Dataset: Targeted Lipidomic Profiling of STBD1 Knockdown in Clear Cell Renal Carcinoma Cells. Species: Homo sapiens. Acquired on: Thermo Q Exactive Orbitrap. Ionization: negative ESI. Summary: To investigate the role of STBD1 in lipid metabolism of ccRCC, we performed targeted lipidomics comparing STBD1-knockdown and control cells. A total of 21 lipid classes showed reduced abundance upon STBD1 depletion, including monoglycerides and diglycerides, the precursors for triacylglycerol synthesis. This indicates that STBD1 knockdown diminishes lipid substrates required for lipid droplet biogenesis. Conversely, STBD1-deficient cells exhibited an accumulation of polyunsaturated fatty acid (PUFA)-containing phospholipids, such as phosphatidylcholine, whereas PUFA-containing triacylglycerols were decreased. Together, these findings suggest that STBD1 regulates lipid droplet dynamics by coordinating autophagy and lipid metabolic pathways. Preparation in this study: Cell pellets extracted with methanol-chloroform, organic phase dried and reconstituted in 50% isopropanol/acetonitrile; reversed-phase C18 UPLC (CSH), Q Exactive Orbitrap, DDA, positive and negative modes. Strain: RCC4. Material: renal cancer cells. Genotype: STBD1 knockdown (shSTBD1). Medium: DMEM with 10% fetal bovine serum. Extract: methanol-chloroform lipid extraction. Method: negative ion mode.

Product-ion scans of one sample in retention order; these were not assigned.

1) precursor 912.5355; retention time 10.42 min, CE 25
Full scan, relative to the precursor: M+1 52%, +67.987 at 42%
776.5569	62
464.3145	14
413.2509	6
373.8987	5
329.2488	100
290.2030	5
285.2584	6
112.9840	19

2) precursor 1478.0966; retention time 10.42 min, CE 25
1385.2800	21
1370.7440	19
777.5635	25
660.8369	17
581.1256	30
581.0399	23
482.8737	18
464.3110	29
376.7756	20
329.2489	59
303.2328	86
282.2512	25
281.2484	100
86.9066	21

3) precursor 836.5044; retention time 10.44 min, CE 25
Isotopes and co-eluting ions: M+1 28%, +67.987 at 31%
787.5207	3
776.5431	4
768.5520	14
709.7708	3
700.5286	64
654.8831	4
617.8027	3
436.2840	9
330.2528	4
329.2491	8
305.2490	37
303.2328	6
283.2650	12
281.2792	5
281.2488	100
281.2010	4
255.2328	9
253.2173	7
112.9843	5

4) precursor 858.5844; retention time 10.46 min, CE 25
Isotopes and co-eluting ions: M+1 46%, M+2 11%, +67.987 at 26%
662.3069	4
583.1666	4
514.5897	3
345.9167	3
306.2545	4
305.2476	4
281.2483	5
275.3247	3
112.9844	100
106.0709	4

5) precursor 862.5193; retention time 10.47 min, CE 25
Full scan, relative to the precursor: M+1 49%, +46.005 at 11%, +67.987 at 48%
816.4879	4
726.5465	46
632.8971	4
462.3001	9
368.7346	4
333.2776	4
331.2644	5
329.2470	4
307.2679	6
281.2486	100
149.0729	3
126.1224	3
91.0595	3

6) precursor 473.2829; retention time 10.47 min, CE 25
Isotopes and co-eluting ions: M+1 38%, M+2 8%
473.2822	100
392.9174	3
354.1146	3
288.2951	3

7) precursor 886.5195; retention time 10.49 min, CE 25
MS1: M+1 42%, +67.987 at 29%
818.5240	7
750.5435	51
546.7028	6
464.3155	17
449.4517	5
446.3081	6
432.3056	6
303.2328	100
303.2004	9
272.0625	6
205.1955	6
112.9845	28

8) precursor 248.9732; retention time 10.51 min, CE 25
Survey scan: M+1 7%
248.9731	100
112.9845	1

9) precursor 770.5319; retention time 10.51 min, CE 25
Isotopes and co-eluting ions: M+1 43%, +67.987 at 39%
702.5441	56
438.2985	6
306.2524	4
305.2490	4
282.2534	4
281.2804	4
281.2486	100
255.2328	48

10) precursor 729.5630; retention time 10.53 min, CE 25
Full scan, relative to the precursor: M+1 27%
729.5609	33
609.0825	4
465.3152	6
464.3124	7
447.3089	5
283.2577	5
282.2521	82
282.2209	3
281.2485	100
260.1837	4

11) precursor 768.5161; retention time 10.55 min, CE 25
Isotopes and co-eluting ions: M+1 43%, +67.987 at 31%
700.5308	36
480.3111	5
436.2840	11
418.2724	4
413.8843	3
381.7394	4
340.6759	4
326.1556	4
305.2488	78
283.2649	27
281.2487	100
255.2329	16
253.2161	16
230.1083	5
140.0104	5
85.0372	3

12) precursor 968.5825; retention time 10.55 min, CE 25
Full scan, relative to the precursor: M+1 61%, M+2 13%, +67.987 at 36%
180.9724	5
112.9844	100
101.0226	4
